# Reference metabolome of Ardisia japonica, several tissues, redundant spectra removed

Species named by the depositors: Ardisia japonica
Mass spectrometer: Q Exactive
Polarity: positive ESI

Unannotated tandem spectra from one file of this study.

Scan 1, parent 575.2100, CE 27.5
|Ion m/z|relative abundance|
|:-:|:-:|
|443.167|0.006|
|575.210|1.000|

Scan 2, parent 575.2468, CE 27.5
|Ion m/z|relative abundance|
|:-:|:-:|
|70.052|0.005|
|70.056|0.011|
|128.868|0.005|
|139.039|0.007|
|153.018|0.005|
|256.984|0.005|
|346.425|0.005|
|351.144|0.014|
|557.240|0.012|
|575.250|1.000|

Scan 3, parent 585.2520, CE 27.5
|Ion m/z|relative abundance|
|:-:|:-:|
|69.269|0.013|
|423.199|0.104|
|585.252|1.000|

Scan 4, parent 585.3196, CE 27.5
|Ion m/z|relative abundance|
|:-:|:-:|
|71.086|0.008|
|93.932|0.007|
|97.940|0.009|
|112.124|0.008|
|167.071|0.009|
|173.186|0.008|
|184.074|0.018|
|253.817|0.008|
|311.295|0.009|
|504.613|0.009|
|585.317|1.000|

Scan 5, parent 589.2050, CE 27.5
|Ion m/z|relative abundance|
|:-:|:-:|
|85.029|0.011|
|93.040|0.009|
|119.073|0.008|
|139.039|0.014|
|305.088|0.009|
|360.693|0.009|
|589.202|1.000|

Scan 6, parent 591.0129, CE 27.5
|Ion m/z|relative abundance|
|:-:|:-:|
|94.930|0.389|
|150.919|0.021|
|206.886|0.125|
|248.896|1.000|

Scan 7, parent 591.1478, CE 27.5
|Ion m/z|relative abundance|
|:-:|:-:|
|56.966|0.126|
|79.055|0.126|
|91.055|0.141|
|93.070|0.200|
|95.086|0.134|
|98.976|0.131|
|119.086|0.103|
|147.117|0.118|
|167.071|0.259|
|201.897|0.105|
|281.068|0.126|
|531.917|0.128|
|544.465|0.111|
|591.143|1.000|

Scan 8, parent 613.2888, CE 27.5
|Ion m/z|relative abundance|
|:-:|:-:|
|56.966|0.360|
|98.976|0.849|
|112.991|0.341|
|116.986|0.331|
|131.002|0.416|
|149.012|0.276|
|158.996|0.376|
|177.007|0.339|
|275.044|0.187|
|293.054|0.563|
|317.178|1.000|
|335.189|0.311|
|358.204|0.101|
|553.268|0.776|

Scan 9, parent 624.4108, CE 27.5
|Ion m/z|relative abundance|
|:-:|:-:|
|123.044|0.099|
|153.055|0.037|
|166.063|0.034|
|181.050|0.431|
|181.086|0.029|
|182.056|0.045|
|184.073|0.033|
|196.073|1.000|
|197.080|0.059|
|207.102|0.055|
|211.097|0.759|
|391.285|0.039|
|557.347|0.041|
|589.375|0.098|

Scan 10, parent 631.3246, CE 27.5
|Ion m/z|relative abundance|
|:-:|:-:|
|58.452|0.144|
|69.464|0.346|
|69.468|0.271|
|69.495|0.123|
|85.269|0.152|
|86.324|0.131|
|91.366|0.137|
|112.177|0.150|
|242.677|0.171|
|248.649|0.153|
|265.646|0.180|
|419.616|0.171|
|605.965|0.164|
|631.321|1.000|

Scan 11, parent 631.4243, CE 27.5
|Ion m/z|relative abundance|
|:-:|:-:|
|56.966|0.128|
|110.976|0.041|
|128.986|0.043|
|146.997|0.032|
|277.111|0.022|
|317.178|0.380|
|333.175|0.021|
|335.189|1.000|
|336.192|0.035|
|353.200|0.201|
|358.205|0.171|
|376.216|0.035|
|595.403|0.064|

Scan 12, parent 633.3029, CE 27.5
|Ion m/z|relative abundance|
|:-:|:-:|
|77.968|0.023|
|79.050|0.024|
|89.088|0.028|
|175.798|0.028|
|181.050|0.103|
|196.073|0.133|
|211.096|0.149|
|498.993|0.029|
|541.274|0.137|
|556.300|0.085|
|561.337|0.038|
|571.324|0.776|
|615.314|0.085|
|633.307|1.000|

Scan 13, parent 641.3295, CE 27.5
|Ion m/z|relative abundance|
|:-:|:-:|
|95.886|0.014|
|350.864|0.014|
|360.700|0.013|
|440.699|0.015|
|611.281|0.040|
|624.547|0.015|
|626.307|0.039|
|641.329|1.000|

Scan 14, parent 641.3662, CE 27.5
|Ion m/z|relative abundance|
|:-:|:-:|
|69.095|0.012|
|641.366|1.000|

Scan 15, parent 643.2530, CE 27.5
|Ion m/z|relative abundance|
|:-:|:-:|
|233.997|0.034|
|287.702|0.040|
|545.382|0.077|
|554.873|0.034|
|643.252|1.000|

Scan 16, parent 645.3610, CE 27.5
|Ion m/z|relative abundance|
|:-:|:-:|
|130.962|0.014|
|338.871|0.015|
|463.922|0.016|
|507.074|0.017|
|585.266|0.040|
|615.314|0.069|
|630.335|0.023|
|645.360|1.000|

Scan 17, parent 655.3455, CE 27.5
|Ion m/z|relative abundance|
|:-:|:-:|
|70.960|0.025|
|153.852|0.016|
|273.202|0.014|
|334.268|0.015|
|458.924|0.016|
|467.373|0.014|
|485.330|0.015|
|548.434|0.014|
|625.299|0.042|
|640.322|0.033|
|655.344|1.000|

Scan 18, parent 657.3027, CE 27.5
|Ion m/z|relative abundance|
|:-:|:-:|
|55.075|0.027|
|245.082|0.032|
|565.275|0.082|
|581.302|0.041|
|595.324|0.655|
|596.320|0.039|
|639.308|0.077|
|657.305|1.000|

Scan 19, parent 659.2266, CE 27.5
|Ion m/z|relative abundance|
|:-:|:-:|
|69.076|0.568|
|74.916|0.071|
|137.090|0.083|
|161.173|0.074|
|493.411|0.084|
|659.228|1.000|

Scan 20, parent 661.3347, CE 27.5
|Ion m/z|relative abundance|
|:-:|:-:|
|81.071|0.215|
|86.081|0.169|
|150.011|0.141|
|218.155|0.168|
|661.337|1.000|

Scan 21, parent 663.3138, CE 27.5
|Ion m/z|relative abundance|
|:-:|:-:|
|67.055|0.007|
|81.071|0.006|
|87.045|0.008|
|89.060|0.011|
|112.076|0.006|
|133.086|0.011|
|501.306|0.006|
|663.313|1.000|

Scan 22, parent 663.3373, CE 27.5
|Ion m/z|relative abundance|
|:-:|:-:|
|57.936|0.032|
|74.038|0.029|
|149.023|0.163|
|150.027|0.066|
|162.893|0.029|
|193.050|0.075|
|194.053|0.047|
|429.116|0.044|
|430.120|0.110|
|474.146|0.065|
|518.541|0.040|
|663.334|1.000|

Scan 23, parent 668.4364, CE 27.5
|Ion m/z|relative abundance|
|:-:|:-:|
|71.013|0.420|
|109.065|0.467|
|200.067|0.733|
|227.092|1.000|
|623.372|0.695|

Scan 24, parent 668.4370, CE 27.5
|Ion m/z|relative abundance|
|:-:|:-:|
|66.925|0.195|
|67.055|0.220|
|139.075|0.209|
|171.816|0.206|
|183.065|0.264|
|185.043|0.208|
|197.081|0.777|
|200.069|0.245|
|227.092|1.000|
|435.154|0.217|
|651.406|0.458|

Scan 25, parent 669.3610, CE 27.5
|Ion m/z|relative abundance|
|:-:|:-:|
|62.983|0.040|
|136.929|0.039|
|217.050|0.047|
|609.265|0.062|
|669.359|1.000|

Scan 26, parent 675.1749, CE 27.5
|Ion m/z|relative abundance|
|:-:|:-:|
|70.018|0.008|
|381.079|0.005|
|675.174|1.000|

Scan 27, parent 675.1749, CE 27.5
|Ion m/z|relative abundance|
|:-:|:-:|
|70.018|0.008|
|381.079|0.005|
|675.174|1.000|

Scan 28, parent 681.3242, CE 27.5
|Ion m/z|relative abundance|
|:-:|:-:|
|269.106|0.012|
|469.184|0.010|
|487.183|0.014|
|681.324|1.000|

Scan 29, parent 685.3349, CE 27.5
|Ion m/z|relative abundance|
|:-:|:-:|
|67.058|0.084|
|79.030|0.088|
|172.853|0.091|
|365.000|0.090|
|685.334|1.000|

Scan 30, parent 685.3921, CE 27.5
|Ion m/z|relative abundance|
|:-:|:-:|
|685.392|1.000|

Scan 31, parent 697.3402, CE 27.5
|Ion m/z|relative abundance|
|:-:|:-:|
|67.057|0.063|
|81.073|0.055|
|85.031|0.043|
|109.104|0.048|
|371.169|0.042|
|413.178|0.117|
|453.210|0.093|
|485.200|0.071|
|567.315|0.237|
|596.316|0.150|
|625.319|1.000|
|626.323|0.070|
|651.336|0.063|
|697.340|0.495|

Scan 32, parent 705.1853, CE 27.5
|Ion m/z|relative abundance|
|:-:|:-:|
|705.185|1.000|

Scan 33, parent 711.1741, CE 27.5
|Ion m/z|relative abundance|
|:-:|:-:|
|185.042|0.047|
|221.042|0.050|
|383.095|1.000|
|384.098|0.048|

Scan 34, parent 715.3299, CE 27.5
|Ion m/z|relative abundance|
|:-:|:-:|
|67.055|0.008|
|93.070|0.005|
|98.976|0.007|
|109.102|0.008|
|116.986|0.006|
|321.050|0.012|
|455.105|0.005|
|519.331|0.006|
|715.330|1.000|

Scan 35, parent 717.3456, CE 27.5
|Ion m/z|relative abundance|
|:-:|:-:|
|56.966|0.006|
|98.976|0.006|
|131.002|0.005|
|137.024|0.009|
|184.076|0.006|
|219.019|0.005|
|279.039|0.005|
|321.050|0.014|
|362.898|0.005|
|717.345|1.000|

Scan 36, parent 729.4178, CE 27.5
|Ion m/z|relative abundance|
|:-:|:-:|
|729.418|1.000|

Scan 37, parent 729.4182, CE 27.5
|Ion m/z|relative abundance|
|:-:|:-:|
|622.410|0.005|
|669.419|0.015|
|671.425|0.005|
|729.418|1.000|

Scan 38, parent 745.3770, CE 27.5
|Ion m/z|relative abundance|
|:-:|:-:|
|81.071|0.006|
|184.074|0.005|
|501.208|0.008|
|745.376|1.000|

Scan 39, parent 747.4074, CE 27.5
|Ion m/z|relative abundance|
|:-:|:-:|
|61.949|0.007|
|67.055|0.009|
|69.088|0.016|
|69.092|0.048|
|86.097|0.011|
|87.040|0.008|
|95.086|0.010|
|202.137|0.009|
|220.053|0.009|
|447.902|0.008|
|551.234|0.008|
|608.579|0.010|
|747.408|1.000|

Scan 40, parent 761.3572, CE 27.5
|Ion m/z|relative abundance|
|:-:|:-:|
|85.027|0.040|
|109.099|0.045|
|185.042|0.078|
|301.089|0.205|
|339.142|0.041|
|373.110|0.092|
|385.183|0.110|
|413.178|0.161|
|429.176|0.060|
|485.196|0.117|
|555.276|0.047|
|585.287|0.056|
|657.308|1.000|
|658.311|0.046|

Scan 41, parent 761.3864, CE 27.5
|Ion m/z|relative abundance|
|:-:|:-:|
|55.055|0.008|
|57.034|0.007|
|67.055|0.019|
|79.055|0.010|
|81.070|0.019|
|85.029|0.007|
|91.055|0.012|
|93.071|0.011|
|95.086|0.012|
|97.029|0.008|
|535.269|0.010|
|546.392|0.013|
|564.401|0.010|
|761.387|1.000|

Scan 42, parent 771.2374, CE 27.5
|Ion m/z|relative abundance|
|:-:|:-:|
|183.033|0.071|
|201.044|0.057|
|211.028|0.087|
|229.038|0.462|
|237.043|0.139|
|239.059|0.053|
|247.049|0.122|
|255.054|0.348|
|273.064|0.067|
|283.049|0.144|
|301.059|0.430|
|319.070|0.074|
|455.122|0.064|
|527.144|1.000|

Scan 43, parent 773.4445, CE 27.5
|Ion m/z|relative abundance|
|:-:|:-:|
|773.445|1.000|

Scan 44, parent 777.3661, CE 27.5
|Ion m/z|relative abundance|
|:-:|:-:|
|56.966|0.006|
|81.034|0.006|
|131.002|0.008|
|249.081|0.011|
|267.090|0.054|
|285.101|0.038|
|293.056|0.009|
|439.196|0.008|
|485.171|0.033|
|517.201|0.007|
|677.286|0.016|
|699.353|0.030|
|759.388|0.007|
|777.367|1.000|

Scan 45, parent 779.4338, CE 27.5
|Ion m/z|relative abundance|
|:-:|:-:|
|130.980|0.008|
|259.858|0.008|
|268.167|0.008|
|498.814|0.009|
|705.023|0.008|
|718.892|0.008|
|742.970|0.008|
|751.499|0.009|
|779.434|1.000|

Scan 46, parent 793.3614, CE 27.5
|Ion m/z|relative abundance|
|:-:|:-:|
|267.091|0.039|
|285.100|0.039|
|501.162|0.024|
|611.301|0.023|
|689.314|1.000|
|690.319|0.061|
|693.276|0.025|
|793.364|0.122|

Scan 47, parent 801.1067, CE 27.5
|Ion m/z|relative abundance|
|:-:|:-:|
|94.930|0.320|
|114.893|0.157|
|116.891|0.211|
|139.039|0.030|
|190.891|0.028|
|206.887|0.113|
|212.085|0.029|
|248.897|0.529|
|354.817|0.046|
|368.855|0.028|
|404.301|0.025|
|458.767|0.056|
|458.830|1.000|
|801.105|0.511|

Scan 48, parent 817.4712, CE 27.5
|Ion m/z|relative abundance|
|:-:|:-:|
|817.471|1.000|

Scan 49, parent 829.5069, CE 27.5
|Ion m/z|relative abundance|
|:-:|:-:|
|67.055|0.054|
|69.035|0.036|
|73.029|0.042|
|81.071|0.058|
|85.029|0.047|
|97.029|0.049|
|177.112|0.033|
|344.781|0.031|
|446.869|0.036|
|455.782|0.036|
|519.295|0.047|
|551.286|0.045|
|635.085|0.033|
|829.507|1.000|

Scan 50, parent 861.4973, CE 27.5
|Ion m/z|relative abundance|
|:-:|:-:|
|861.497|1.000|

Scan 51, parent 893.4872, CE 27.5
|Ion m/z|relative abundance|
|:-:|:-:|
|67.054|0.061|
|69.033|0.032|
|81.070|0.033|
|85.028|0.047|
|97.029|0.033|
|109.102|0.049|
|413.177|0.103|
|541.223|0.044|
|551.283|0.071|
|625.324|0.033|
|723.392|1.000|
|751.421|0.036|
|779.420|0.034|
|893.487|0.314|

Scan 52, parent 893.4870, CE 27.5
|Ion m/z|relative abundance|
|:-:|:-:|
|67.054|0.052|
|81.069|0.041|
|85.028|0.044|
|97.027|0.038|
|109.100|0.049|
|243.084|0.037|
|413.178|0.122|
|541.229|0.039|
|551.283|0.102|
|723.392|1.000|
|724.397|0.035|
|751.422|0.041|
|779.413|0.033|
|893.486|0.335|

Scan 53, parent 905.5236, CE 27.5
|Ion m/z|relative abundance|
|:-:|:-:|
|905.523|1.000|

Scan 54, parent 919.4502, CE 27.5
|Ion m/z|relative abundance|
|:-:|:-:|
|335.095|0.025|
|471.220|1.000|

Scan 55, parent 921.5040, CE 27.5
|Ion m/z|relative abundance|
|:-:|:-:|
|67.053|0.024|
|85.027|0.034|
|91.038|0.021|
|97.027|0.036|
|109.099|0.030|
|347.094|0.025|
|405.136|0.039|
|413.178|0.085|
|497.307|0.051|
|575.230|0.108|
|659.361|0.066|
|669.420|0.031|
|831.470|1.000|
|832.472|0.032|

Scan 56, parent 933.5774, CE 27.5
|Ion m/z|relative abundance|
|:-:|:-:|
|83.011|0.012|
|89.061|0.021|
|111.042|0.030|
|127.037|0.016|
|155.068|0.032|
|171.064|0.017|
|199.095|0.030|
|243.122|0.025|
|271.153|0.022|
|287.148|0.018|
|347.167|0.014|
|419.227|0.026|
|507.280|0.015|
|933.576|1.000|

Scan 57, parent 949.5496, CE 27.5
|Ion m/z|relative abundance|
|:-:|:-:|
|949.549|1.000|

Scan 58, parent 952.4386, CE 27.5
|Ion m/z|relative abundance|
|:-:|:-:|
|69.034|1.000|
|129.055|0.026|
|155.070|0.436|
|215.092|0.093|
|241.107|0.063|
|301.128|0.048|

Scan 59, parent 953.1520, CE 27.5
|Ion m/z|relative abundance|
|:-:|:-:|
|127.039|0.016|
|134.961|0.015|
|139.039|0.011|
|164.936|0.011|
|268.946|0.394|
|286.950|0.021|
|304.959|0.013|
|381.081|0.014|
|611.053|0.057|
|647.081|0.060|
|649.095|0.192|
|649.197|0.016|
|767.102|0.022|
|953.152|1.000|

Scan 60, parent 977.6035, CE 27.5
|Ion m/z|relative abundance|
|:-:|:-:|
|89.060|0.019|
|111.042|0.016|
|133.086|0.013|
|155.068|0.017|
|199.094|0.018|
|243.121|0.016|
|271.152|0.014|
|287.148|0.016|
|331.171|0.013|
|375.199|0.013|
|463.250|0.015|
|551.303|0.013|
|639.358|0.012|
|977.602|1.000|

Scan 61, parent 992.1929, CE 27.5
|Ion m/z|relative abundance|
|:-:|:-:|
|150.031|0.067|
|177.018|0.107|
|181.049|0.049|
|191.034|0.072|
|194.021|0.124|
|195.029|0.068|
|209.044|1.000|
|233.045|0.044|
|251.055|0.088|
|275.055|0.078|
|293.065|0.047|
|319.008|0.050|
|629.077|0.068|
|647.087|0.059|

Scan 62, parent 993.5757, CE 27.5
|Ion m/z|relative abundance|
|:-:|:-:|
|993.575|1.000|

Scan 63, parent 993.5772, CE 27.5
|Ion m/z|relative abundance|
|:-:|:-:|
|69.067|0.013|
|69.071|0.007|
|993.576|1.000|
